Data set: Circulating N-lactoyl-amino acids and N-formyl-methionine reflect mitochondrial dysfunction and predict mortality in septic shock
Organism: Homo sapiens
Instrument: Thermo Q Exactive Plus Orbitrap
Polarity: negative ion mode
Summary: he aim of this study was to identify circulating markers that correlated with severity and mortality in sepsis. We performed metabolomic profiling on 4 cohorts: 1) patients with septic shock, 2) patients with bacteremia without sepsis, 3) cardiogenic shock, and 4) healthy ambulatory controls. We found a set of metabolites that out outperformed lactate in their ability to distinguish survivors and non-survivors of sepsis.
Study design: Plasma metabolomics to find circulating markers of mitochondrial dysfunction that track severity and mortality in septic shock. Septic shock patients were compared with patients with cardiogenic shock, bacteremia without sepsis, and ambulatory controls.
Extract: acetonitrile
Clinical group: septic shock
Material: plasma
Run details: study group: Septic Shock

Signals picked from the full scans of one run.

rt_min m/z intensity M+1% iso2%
6.30 581.044 9.9e5 25 -
6.30 100.986 5.1e5 - -
6.30 85.030 4.6e5 - -
6.30 97.041 3.3e5 - -
6.30 166.984 2.1e5 - -
6.30 173.057 1.8e5 - -
6.30 203.104 1.5e5 - -
6.30 112.986 1.3e5 - -
6.30 80.012 1.3e5 - -
6.30 457.031 1.2e5 - -
6.30 605.005 1.1e5 - -
6.30 121.044 9.8e4 - -
6.30 283.265 8.9e4 - -
6.30 191.056 7.5e4 - -
6.32 515.098 1.0e6 22 -
6.32 671.077 8.9e5 52 35
6.32 132.030 5.5e5 - -
6.32 693.059 5.1e5 60 35
6.32 146.046 3.8e5 - -
6.32 201.026 2.3e5 - -
6.32 431.023 2.3e5 - -
6.32 78.265 1.8e5 - -
6.32 395.056 1.6e5 - -
6.32 212.066 1.5e5 - -
6.32 228.024 1.2e5 - -
6.32 110.010 1.1e5 - -
6.32 145.038 1.1e5 - -
6.32 126.017 9.0e4 - -
6.32 391.002 8.9e4 - -
6.32 348.999 8.9e4 - -
6.32 268.055 8.6e4 - -
6.32 256.055 7.1e4 - -
6.32 661.087 6.4e4 - -
6.32 148.041 6.2e4 - -
6.32 269.063 5.8e4 - -
6.34 122.025 8.1e5 - -
6.34 261.073 6.6e5 - -
6.34 115.004 5.1e5 - -
6.34 185.057 3.6e5 - -
6.34 351.009 3.6e5 - -
6.34 240.001 3.5e5 - -
6.34 203.068 3.3e5 - -
6.34 190.036 3.3e5 - -
6.34 247.094 3.1e5 - -
6.34 342.000 2.7e5 - -
6.34 117.017 2.2e5 - -
6.34 286.105 2.1e5 - -
6.34 248.024 2.1e5 - -
6.34 91.030 1.6e5 - -
6.34 145.014 1.4e5 - -
6.34 253.032 1.3e5 - -
6.34 283.030 1.3e5 - -
6.34 174.041 1.1e5 - -
6.34 112.040 9.7e4 - -
6.34 355.088 8.8e4 - -
6.34 295.042 7.9e4 - -
6.34 153.999 7.6e4 - -
6.34 433.011 7.5e4 - -
6.34 353.007 7.3e4 - -
6.36 147.030 8.1e5 7 -
6.36 189.088 5.7e4 - -
6.36 376.119 5.5e4 - -
6.38 114.933 2.0e5 - -
6.38 176.093 7.3e4 - -
6.38 178.072 7.1e4 - -
6.38 227.087 5.4e4 - -
6.40 116.929 4.1e5 - -
6.40 396.115 2.6e5 - -
6.40 255.048 1.7e5 - -
6.40 79.957 6.1e4 - -
6.40 114.980 5.7e4 - -
6.40 117.929 5.0e4 - -
6.42 126.905 8.8e4 - -
6.42 182.075 5.5e4 - -
6.42 217.049 5.3e4 - -
6.42 516.952 4.6e4 - -
6.44 233.078 6.0e5 10 -
6.44 260.089 5.2e5 10 -
6.44 215.068 4.7e5 9 -
6.44 211.034 4.3e5 - -
6.44 189.052 3.3e5 - -
6.44 91.030 2.0e5 - -
6.44 255.060 1.9e5 - -
6.44 242.079 9.8e4 - -
6.44 154.015 9.1e4 - -
6.44 282.071 8.5e4 - -
6.44 233.016 8.3e4 - -
6.44 335.139 8.2e4 - -
6.44 277.042 6.3e4 - -
6.44 221.053 6.2e4 - -
6.44 532.983 4.8e4 - -
6.46 353.150 5.3e5 - -
6.46 172.958 4.5e5 - -
6.46 185.076 4.3e5 - -
6.46 416.145 3.4e5 - -
6.46 194.906 2.1e5 - -
6.46 325.114 1.8e5 - -
6.46 229.094 1.8e5 - -
6.46 508.219 1.7e5 - -
6.46 389.126 1.4e5 - -
